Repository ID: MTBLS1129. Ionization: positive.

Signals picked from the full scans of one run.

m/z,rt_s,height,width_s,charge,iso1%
204.033,114,1.8e4,3,1,9
77.038,114,1.7e4,2,1,6
534.191,114,1.4e4,2,1,33
333.991,114,1.2e4,3,1,12
453.063,114,1.0e4,3,-,-
391.093,114,1.0e4,3,1,22
117.057,114,9.8e3,3,-,-
388.087,114,8.9e3,2,2,45
245.058,114,7.2e3,3,-,-
564.155,114,5.4e3,2,2,85
247.128,115,8.6e3,3,1,12
281.075,115,8.8e3,1,-,-
427.133,115,7.4e3,2,-,-
298.115,116,3.7e4,2,1,13
367.151,116,3.2e4,2,1,19
240.102,118,1.0e4,2,-,-
262.083,118,5.7e3,2,-,-
152.056,118,3.0e4,2,-,-
488.235,118,1.8e4,2,-,-
250.093,118,1.3e4,1,-,-
342.164,118,6.8e3,2,1,16
257.975,118,6.0e3,4,-,-
328.137,118,5.9e3,3,-,-
310.128,119,1.4e4,3,1,16
151.061,119,1.3e4,1,-,-
587.182,119,7.4e3,2,-,-
282.119,119,1.3e4,2,-,-
255.945,119,1.0e4,10,-,-
79.018,119,5.6e3,24,-,-
137.044,119,1.4e4,2,-,-
298.116,120,2.9e4,2,-,-
149.046,120,6.5e3,3,-,-
134.117,120,5.5e3,88,-,-
364.877,121,7.3e3,2,-,-
257.979,121,7.1e3,7,-,-
218.151,121,6.7e3,4,-,-
398.197,121,3.9e4,1,-,-
362.889,121,3.1e4,2,-,-
316.054,121,2.9e4,1,-,-
88.951,121,2.2e4,1,-,-
198.940,121,1.5e4,1,-,-
188.919,121,1.3e4,1,-,-
88.021,121,1.2e4,2,-,-
231.908,121,1.0e4,19,-,-
273.955,121,9.8e3,21,-,-
100.111,121,8.9e3,1,-,-
77.038,121,8.8e3,1,-,-
308.084,122,9.6e3,2,1,13
326.146,122,6.6e4,2,1,12
194.104,122,5.1e4,2,1,8
348.104,122,1.4e4,2,1,14
202.013,123,5.5e3,11,-,-
273.061,123,1.3e4,2,-,-
247.128,123,9.6e3,2,-,-
137.045,123,8.4e3,2,-,-
273.058,124,1.0e4,2,-,-
311.123,124,8.9e3,2,1,19
165.046,124,7.0e3,127,-,-
154.990,124,6.0e3,98,-,-
276.181,124,9.0e3,2,-,-
185.022,124,8.1e3,18,-,-
272.933,124,6.7e3,4,-,-
218.151,125,7.2e3,2,-,-
172.309,126,3.1e4,2,-,-
181.070,127,7.9e3,2,-,-
220.117,127,4.5e4,2,1,8
258.064,127,1.8e4,1,-,-
242.100,127,1.2e4,2,-,-
195.122,127,1.0e4,2,-,-
233.077,127,7.4e3,2,-,-
138.541,127,6.4e3,2,-,-
150.049,127,6.2e3,2,-,-
129.536,127,5.5e3,2,-,-
180.087,128,5.7e4,2,1,8
350.087,128,3.2e4,2,-,-
312.129,128,2.5e4,2,1,14
384.116,128,5.5e4,2,1,13
252.071,128,9.5e3,2,-,-
247.128,129,1.5e4,2,-,-
255.942,130,1.2e4,10,-,-
118.122,130,7.4e3,21,1,8
236.070,130,6.7e3,4,-,-
209.128,130,9.6e3,2,-,-
257.975,130,6.5e3,5,1,23
232.154,130,6.0e3,2,-,-
267.467,131,6.0e4,2,1,18
145.065,131,1.4e4,2,-,-
305.126,131,1.2e4,2,1,15
225.124,131,1.2e4,2,-,-
190.085,131,8.7e3,2,-,-
249.159,132,7.2e3,2,-,-
207.109,132,1.0e4,2,-,-
284.057,132,6.8e3,2,-,-
201.043,132,1.4e4,2,-,-
98.535,132,6.9e3,2,-,-
89.530,132,5.5e3,1,-,-
255.945,133,1.3e4,3,-,-
257.979,133,6.6e3,2,-,-
297.169,133,2.0e4,2,2,34
417.244,133,1.9e4,2,1,19
365.211,134,5.5e3,2,2,38
128.019,134,1.5e4,75,-,-
233.155,134,9.3e3,3,-,-
236.073,134,6.4e3,5,-,-
485.358,134,1.1e4,2,-,-
302.195,135,4.1e4,2,1,14
185.014,135,4.6e4,2,-,-
226.040,135,3.9e4,2,-,-
331.069,135,2.2e4,1,-,-
244.050,135,2.0e4,2,1,8
210.060,135,1.6e4,2,1,19
203.025,135,1.3e4,1,-,-
228.069,135,7.8e3,2,-,-
242.008,135,7.4e3,2,-,-
208.026,135,7.4e3,2,-,-
113.523,135,6.9e3,2,-,-
309.990,135,6.6e3,2,-,-
268.965,135,6.2e3,2,-,-
169.045,135,5.8e3,24,-,-
206.048,135,5.8e3,2,-,-
314.969,135,5.8e3,2,-,-
298.097,136,1.9e4,5,-,-
296.133,136,1.6e4,2,-,-
136.061,136,7.2e3,5,-,-
391.227,136,6.5e3,2,3,60
296.137,136,1.9e4,2,-,-
270.191,136,9.4e3,2,-,-
139.018,137,1.0e4,113,-,-
181.072,137,1.9e4,2,-,-
257.979,137,5.7e3,6,-,-
239.149,138,1.3e4,3,-,-
588.819,138,5.5e3,2,-,-
142.976,138,2.7e4,24,-,-
571.059,138,7.2e3,2,2,36
236.070,139,5.6e3,10,-,-
221.014,139,7.9e3,3,-,-
262.040,139,5.9e3,2,1,22
267.019,140,1.9e4,2,-,-
346.223,140,1.6e4,2,-,-
131.522,140,8.8e3,2,-,-
276.181,140,7.3e3,2,-,-
166.122,140,6.8e3,2,-,-
148.112,140,6.6e4,2,1,10
485.359,140,6.1e4,1,1,24
243.184,140,2.9e4,2,-,-
178.132,140,1.6e4,3,1,12
229.155,140,9.7e3,2,-,-
425.102,140,5.8e3,2,-,-
159.092,140,6.1e4,2,-,-
143.074,140,6.0e4,1,-,-
188.318,140,5.6e4,2,-,-
117.058,140,5.3e4,2,-,-
132.081,140,5.0e4,2,1,15
115.055,140,4.8e4,2,1,11
289.049,140,3.6e4,2,1,16
227.078,140,3.2e4,2,-,-
142.065,140,3.0e4,2,-,-
130.064,140,2.6e4,2,1,14
447.132,140,1.9e4,2,1,22
243.044,140,1.7e4,2,-,-
306.039,140,1.5e4,2,-,-
160.075,140,1.2e4,2,-,-
206.098,140,1.2e4,3,1,10
373.002,140,8.9e3,2,1,17
91.054,140,8.0e3,2,-,-
341.012,140,7.1e3,2,1,14
302.081,140,6.4e3,2,1,18
273.071,140,5.6e3,2,-,-
261.143,141,1.4e4,1,-,-
441.331,143,1.2e4,2,1,29
577.262,143,9.9e3,2,1,30
221.169,143,1.1e4,2,2,29
257.975,143,6.3e3,13,-,-
682.040,143,6.1e3,2,3,114
413.141,144,1.4e4,2,-,-
692.049,144,6.8e3,2,3,123
261.143,145,4.3e4,2,-,-
255.942,145,1.3e4,8,-,-
218.151,145,8.2e3,72,-,-
298.041,145,5.7e3,32,-,-
283.175,146,2.6e4,2,1,12
239.966,147,6.8e3,31,-,-
202.013,147,5.4e3,55,-,-
155.154,147,2.1e4,2,1,12
316.212,147,1.5e4,2,1,21
272.933,147,8.4e3,24,-,-
118.122,148,7.1e3,14,1,8
70.012,148,5.5e3,84,-,-
236.073,148,5.4e3,3,-,-
470.721,149,7.5e3,2,2,55
301.120,149,5.7e3,3,1,15
384.772,149,1.7e4,2,2,47
174.022,150,6.9e3,2,-,-
520.241,150,5.6e3,3,3,76
255.945,150,1.4e4,14,-,-
222.147,150,7.2e3,2,1,16
158.960,150,6.1e3,37,-,-
88.952,151,2.8e4,2,-,-
198.940,151,2.4e4,1,-,-
316.053,151,2.3e4,1,-,-
